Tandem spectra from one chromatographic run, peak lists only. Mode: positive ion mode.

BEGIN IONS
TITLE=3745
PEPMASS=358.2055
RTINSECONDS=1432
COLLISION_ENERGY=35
150.986 100
196.089 8
312.985 15
340.081 7
END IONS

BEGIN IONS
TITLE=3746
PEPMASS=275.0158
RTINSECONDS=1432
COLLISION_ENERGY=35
107.071 3
125.013 27
139.171 3
155.068 29
157.068 18
158.882 5
171.146 4
179.148 6
191.013 7
209.031 50
215.174 5
216.030 9
221.110 24
228.946 23
231.168 5
238.950 11
239.987 5
243.992 10
249.049 16
257.027 100
258.066 8
264.941 4
END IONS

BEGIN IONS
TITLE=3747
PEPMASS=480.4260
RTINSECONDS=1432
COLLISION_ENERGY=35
182.043 12
182.944 9
228.160 11
253.277 16
268.320 8
281.997 18
284.005 5
300.229 100
303.896 15
305.129 61
318.091 55
334.015 8
345.939 14
348.313 20
351.336 25
361.977 34
363.417 10
364.202 31
386.673 6
389.875 25
394.145 6
403.359 5
404.203 8
419.858 4
422.973 26
425.069 6
426.372 13
434.411 7
436.045 24
437.295 6
444.132 23
456.876 12
458.694 6
461.936 86
463.008 32
471.232 29
END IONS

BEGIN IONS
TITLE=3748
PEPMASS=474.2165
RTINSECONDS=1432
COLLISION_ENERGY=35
147.171 8
148.042 3
152.114 6
165.806 7
179.022 14
181.025 11
258.939 11
267.760 23
270.745 3
285.045 4
288.800 15
294.071 37
295.148 8
311.755 100
337.939 12
339.271 6
342.882 17
353.183 13
356.050 12
359.203 19
367.227 3
369.180 5
371.042 3
395.357 6
398.408 9
414.202 12
428.346 8
433.181 3
438.280 9
450.343 6
456.087 37
457.430 14
458.272 5
END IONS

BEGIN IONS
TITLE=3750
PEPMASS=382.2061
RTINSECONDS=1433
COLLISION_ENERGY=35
132.109 100
167.042 11
181.128 3
201.217 8
220.045 4
235.113 74
252.998 32
256.880 5
272.725 4
292.807 4
293.891 15
297.143 4
306.721 3
309.230 8
316.380 7
320.280 14
323.006 11
330.264 4
340.894 4
346.991 22
363.734 38
372.670 4
END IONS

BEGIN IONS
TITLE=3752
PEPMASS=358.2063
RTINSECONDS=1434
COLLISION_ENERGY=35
150.990 100
295.040 4
312.896 14
340.309 4
END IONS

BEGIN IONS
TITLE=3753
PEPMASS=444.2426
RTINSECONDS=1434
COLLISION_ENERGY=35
151.100 100
312.901 51
400.360 3
END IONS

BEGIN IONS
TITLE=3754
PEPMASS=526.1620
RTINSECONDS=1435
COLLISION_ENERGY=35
177.195 9
182.160 38
182.972 36
193.158 16
195.195 28
276.216 20
300.105 55
310.882 9
320.178 12
342.417 12
357.008 20
364.035 21
375.844 17
394.126 24
408.003 54
428.139 19
435.766 12
437.325 21
445.902 24
465.698 34
480.096 27
481.027 14
491.980 16
494.383 16
508.140 13
517.330 100
END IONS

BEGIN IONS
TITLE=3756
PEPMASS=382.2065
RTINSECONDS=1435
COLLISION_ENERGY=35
117.002 4
132.067 100
166.860 9
180.934 7
182.081 8
185.004 5
190.903 3
201.148 5
201.859 3
220.160 7
235.121 63
237.085 7
247.777 5
251.287 15
252.029 3
253.082 35
263.784 8
266.193 5
289.110 4
291.767 4
316.291 11
322.092 8
322.971 13
334.188 3
335.221 8
337.980 5
341.364 3
346.960 33
364.122 34
365.073 18
END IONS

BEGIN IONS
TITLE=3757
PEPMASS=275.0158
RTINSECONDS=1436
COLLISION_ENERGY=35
82.048 3
111.072 5
129.112 8
135.078 5
145.062 7
145.929 6
149.022 13
150.020 4
152.888 7
154.143 11
155.061 49
157.100 16
161.183 8
165.172 4
175.089 9
179.096 22
183.198 8
191.132 3
203.143 7
205.131 3
209.097 50
219.110 25
221.115 40
228.988 21
231.118 6
233.046 5
233.963 6
239.060 21
257.276 100
257.975 22
259.285 4
260.131 5
END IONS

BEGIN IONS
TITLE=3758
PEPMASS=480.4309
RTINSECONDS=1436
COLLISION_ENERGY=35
179.174 12
181.942 6
196.925 6
217.954 5
222.137 7
259.832 10
268.235 9
271.851 9
282.277 39
291.942 19
300.155 100
302.072 4
305.290 78
318.117 81
331.964 10
332.973 15
349.983 5
362.192 28
365.176 6
375.856 4
405.126 7
405.744 4
416.173 8
419.294 7
419.894 5
421.279 5
426.265 15
435.330 48
443.747 20
444.881 15
448.541 11
453.172 4
461.688 17
462.306 43
463.232 16
470.902 14
END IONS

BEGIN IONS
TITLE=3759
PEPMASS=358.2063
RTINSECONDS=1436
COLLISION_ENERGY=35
151.073 100
196.197 3
312.975 21
340.193 6
END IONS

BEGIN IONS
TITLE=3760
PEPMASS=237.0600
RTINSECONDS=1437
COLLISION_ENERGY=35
146.060 70
151.052 8
152.140 3
166.046 100
167.096 18
178.978 7
180.060 10
190.126 4
191.083 17
192.023 36
193.005 5
209.031 18
219.036 69
220.092 9
221.093 14
END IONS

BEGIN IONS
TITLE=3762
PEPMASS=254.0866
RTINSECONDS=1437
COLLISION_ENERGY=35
208.069 4
219.016 69
236.132 27
236.932 100
END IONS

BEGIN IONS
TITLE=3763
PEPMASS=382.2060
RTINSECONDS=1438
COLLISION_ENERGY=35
131.970 100
166.862 6
174.988 4
198.073 5
201.057 9
201.981 8
204.001 5
208.175 6
214.117 3
216.796 8
220.234 20
230.249 5
234.961 71
236.064 7
249.115 14
251.020 7
252.953 36
265.303 4
272.996 13
292.152 4
293.045 16
296.047 6
316.046 5
318.082 16
323.136 9
336.120 21
338.188 34
339.249 4
340.827 5
341.822 6
345.348 3
346.288 26
347.043 20
351.380 4
364.167 46
366.101 5
END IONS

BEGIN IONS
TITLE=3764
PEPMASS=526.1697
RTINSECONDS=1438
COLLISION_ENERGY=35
178.082 12
183.216 11
264.168 9
290.929 16
300.056 32
300.896 20
330.932 9
345.842 10
364.235 14
375.848 38
380.017 10
383.061 9
387.334 17
391.068 24
393.413 13
394.376 17
395.105 35
398.082 21
406.792 15
407.910 72
412.244 47
421.162 33
428.255 32
462.799 9
465.480 14
490.284 20
495.024 30
507.786 100
508.507 29
509.357 11
END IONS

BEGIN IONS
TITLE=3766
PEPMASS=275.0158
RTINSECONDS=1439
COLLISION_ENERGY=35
113.139 6
125.141 37
141.149 6
149.042 5
155.035 10
157.062 3
165.034 5
175.010 11
177.215 11
191.010 7
209.101 55
213.167 8
215.999 5
219.120 3
221.152 17
227.129 3
229.274 10
233.822 5
238.029 6
239.207 7
239.981 13
247.242 11
257.101 100
257.947 8
265.856 4
END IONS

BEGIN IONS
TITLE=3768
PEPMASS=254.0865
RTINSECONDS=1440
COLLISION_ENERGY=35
194.186 4
208.075 6
218.847 91
236.099 42
236.871 100
END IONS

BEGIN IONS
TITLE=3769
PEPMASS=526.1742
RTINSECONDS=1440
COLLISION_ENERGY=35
182.050 17
216.148 9
232.152 30
285.062 33
342.203 6
343.252 14
350.140 8
351.037 7
377.889 7
380.024 28
384.383 10
394.076 15
394.946 68
407.884 100
432.948 28
452.522 15
465.567 7
508.252 35
END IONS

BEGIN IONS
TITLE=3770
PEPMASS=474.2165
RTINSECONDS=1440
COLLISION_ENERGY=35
151.054 12
181.133 10
182.064 9
206.125 9
234.117 7
237.140 8
259.111 12
265.849 6
274.017 14
275.204 8
293.910 79
295.005 5
295.888 16
307.935 17
309.249 12
311.823 89
316.168 8
323.069 15
327.115 34
342.698 18
356.280 18
359.287 8
375.669 5
380.276 14
381.391 6
382.279 6
384.285 9
386.377 19
408.672 20
412.339 16
413.213 8
430.295 22
436.047 47
456.157 100
457.424 33
464.768 10
END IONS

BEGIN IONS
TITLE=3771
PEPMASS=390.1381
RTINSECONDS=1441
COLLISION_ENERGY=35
192.108 5
210.174 18
228.120 14
328.239 4
372.175 100
END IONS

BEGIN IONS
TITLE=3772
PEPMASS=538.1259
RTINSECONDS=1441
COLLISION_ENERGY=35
230.961 5
306.041 11
317.105 5
334.024 100
408.998 79
520.185 10
521.285 3
END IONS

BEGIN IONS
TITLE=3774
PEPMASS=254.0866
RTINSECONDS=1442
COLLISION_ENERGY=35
194.138 3
195.199 4
208.112 9
219.037 81
236.052 37
236.803 100
END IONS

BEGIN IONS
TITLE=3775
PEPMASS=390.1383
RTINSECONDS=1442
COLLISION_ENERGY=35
192.077 4
209.991 18
228.096 13
328.187 4
372.165 100
END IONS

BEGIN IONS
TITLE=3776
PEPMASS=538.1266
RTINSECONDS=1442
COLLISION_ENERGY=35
231.098 6
306.090 11
317.051 3
334.019 100
409.082 79
520.224 11
END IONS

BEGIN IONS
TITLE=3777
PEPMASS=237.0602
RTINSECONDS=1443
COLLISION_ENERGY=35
146.067 80
151.053 9
166.026 100
166.996 21
177.079 3
179.184 6
180.098 7
180.993 4
191.168 10
191.954 35
209.084 11
219.049 63
220.017 10
220.944 12
END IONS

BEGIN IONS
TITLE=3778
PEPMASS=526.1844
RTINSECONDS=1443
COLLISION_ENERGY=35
182.055 20
232.996 6
265.945 16
275.327 10
292.764 6
300.230 39
304.213 6
321.188 19
322.049 45
351.002 19
363.694 15
366.167 5
395.289 13
397.260 18
406.244 12
407.151 30
407.974 38
435.518 27
465.937 7
478.485 11
482.534 16
490.049 16
507.979 100
END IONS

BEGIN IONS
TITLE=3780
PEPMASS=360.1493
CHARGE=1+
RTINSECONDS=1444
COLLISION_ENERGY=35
147.009 9
151.022 12
152.101 8
153.170 5
162.866 5
198.082 9
228.019 4
230.860 5
239.908 7
242.198 8
257.871 7
259.824 8
270.147 4
288.904 18
301.075 10
308.779 3
313.295 9
314.109 4
314.790 16
316.118 22
320.678 4
323.864 11
324.842 100
332.041 8
342.047 54
342.740 96
345.148 4
350.662 5
END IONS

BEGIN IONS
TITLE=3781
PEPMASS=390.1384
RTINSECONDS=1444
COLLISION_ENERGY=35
191.994 3
210.038 19
228.094 14
328.111 4
372.150 100
END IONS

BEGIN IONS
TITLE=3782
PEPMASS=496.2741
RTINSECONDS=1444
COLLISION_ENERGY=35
148.966 9
162.841 8
182.169 6
184.148 7
236.902 17
248.960 6
260.245 5
267.027 15
292.813 6
293.966 8
307.987 5
311.002 8
311.772 49
314.260 7
315.835 32
321.053 44
334.118 25
339.166 5
346.740 26
356.105 29
364.079 5
367.115 12
368.224 6
372.932 9
378.095 19
382.889 5
398.171 7
406.247 9
423.229 6
425.094 7
428.947 5
434.064 6
436.960 5
450.249 6
478.155 100
481.320 6
END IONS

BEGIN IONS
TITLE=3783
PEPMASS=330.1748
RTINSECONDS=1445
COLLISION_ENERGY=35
131.915 4
149.936 10
151.101 25
166.945 12
168.095 33
284.138 4
286.048 6
294.973 11
312.196 54
312.939 100
END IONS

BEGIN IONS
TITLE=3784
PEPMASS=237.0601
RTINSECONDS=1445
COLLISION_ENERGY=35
146.093 81
151.077 11
166.028 100
167.044 24
179.056 10
180.066 9
181.127 6
190.907 15
192.096 34
196.029 4
201.011 3
208.990 15
218.980 75
219.936 15
221.026 14
227.845 8
END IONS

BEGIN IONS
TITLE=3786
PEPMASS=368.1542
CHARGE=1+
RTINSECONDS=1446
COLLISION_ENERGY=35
132.016 100
206.084 4
END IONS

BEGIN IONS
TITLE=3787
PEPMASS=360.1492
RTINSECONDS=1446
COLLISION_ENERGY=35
132.166 10
145.154 4
151.066 6
152.092 11
163.197 4
175.049 9
198.067 30
258.296 12
263.895 6
270.109 8
270.938 4
273.054 11
275.914 8
287.230 4
287.930 6
288.746 14
293.185 5
300.169 7
300.966 8
307.117 9
314.158 25
315.286 7
316.070 11
322.687 9
324.315 48
324.949 88
342.068 73
342.965 100
344.847 29
351.170 19
360.154 7
END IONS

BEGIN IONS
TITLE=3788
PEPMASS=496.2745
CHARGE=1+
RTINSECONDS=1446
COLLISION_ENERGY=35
145.022 8
154.019 9
162.974 11
167.209 17
195.106 5
199.927 6
237.013 15
260.198 13
263.030 6
267.093 14
268.000 11
293.034 14
294.080 9
303.183 11
306.876 8
311.809 37
315.717 23
320.739 42
333.074 11
334.253 31
338.955 22
346.746 23
348.225 5
349.076 6
356.240 16
365.036 6
367.958 11
375.990 7
378.212 6
382.928 9
406.473 6
443.448 14
447.763 7
450.074 7
459.888 15
478.262 100
END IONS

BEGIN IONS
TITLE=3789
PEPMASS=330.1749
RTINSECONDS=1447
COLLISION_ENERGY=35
132.072 6
150.010 7
150.940 20
167.154 16
168.093 41
188.191 3
237.290 4
283.725 5
286.076 9
295.342 3
311.339 12
313.154 100
END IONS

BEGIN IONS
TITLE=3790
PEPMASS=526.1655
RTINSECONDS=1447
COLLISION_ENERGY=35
182.068 26
183.963 19
280.231 19
284.015 30
300.287 13
302.330 16
334.176 20
350.099 15
359.307 31
361.690 65
371.745 21
376.757 18
378.182 16
394.281 32
405.802 19
428.089 15
465.858 26
466.529 35
481.205 13
491.018 24
507.597 24
508.490 100
510.389 38
END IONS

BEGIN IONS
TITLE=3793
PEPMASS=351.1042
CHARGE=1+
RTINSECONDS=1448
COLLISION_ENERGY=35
139.028 42
187.982 7
206.108 5
219.857 4
279.090 35
293.238 4
315.025 3
333.208 100
334.094 4
END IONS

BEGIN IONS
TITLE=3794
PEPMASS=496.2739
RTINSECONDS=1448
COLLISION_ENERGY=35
145.136 4
163.125 11
166.939 18
184.826 4
218.908 3
237.004 13
267.086 37
273.055 3
293.302 5
294.204 5
302.325 5
303.084 3
311.018 5
311.883 16
320.228 8
320.981 6
334.129 12
338.789 7
346.753 15
356.017 17
358.401 4
365.383 8
378.168 3
404.957 6
460.217 5
478.105 100
END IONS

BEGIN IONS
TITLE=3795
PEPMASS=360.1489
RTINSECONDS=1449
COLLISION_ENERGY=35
110.907 4
127.119 9
131.997 18
152.093 27
162.049 11
162.981 5
172.221 6
176.132 5
180.041 27
180.988 4
185.849 4
196.978 4
198.101 33
225.254 5
229.269 4
242.793 14
244.808 21
254.187 10
264.152 7
271.055 4
273.019 4
280.154 5
289.035 12
294.242 5
300.264 4
306.973 6
314.133 7
314.978 8
316.150 14
324.696 100
341.916 84
343.056 45
END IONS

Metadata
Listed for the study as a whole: Petroselinum crispum, blank sample
MS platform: LTQ-FT (Thermo Fisher Scientific)
Sample: organism: Petroselinum crispum; treatment: greenhouse grown; tissue: shoot
Title: LC-MS analysis of parsley
Repository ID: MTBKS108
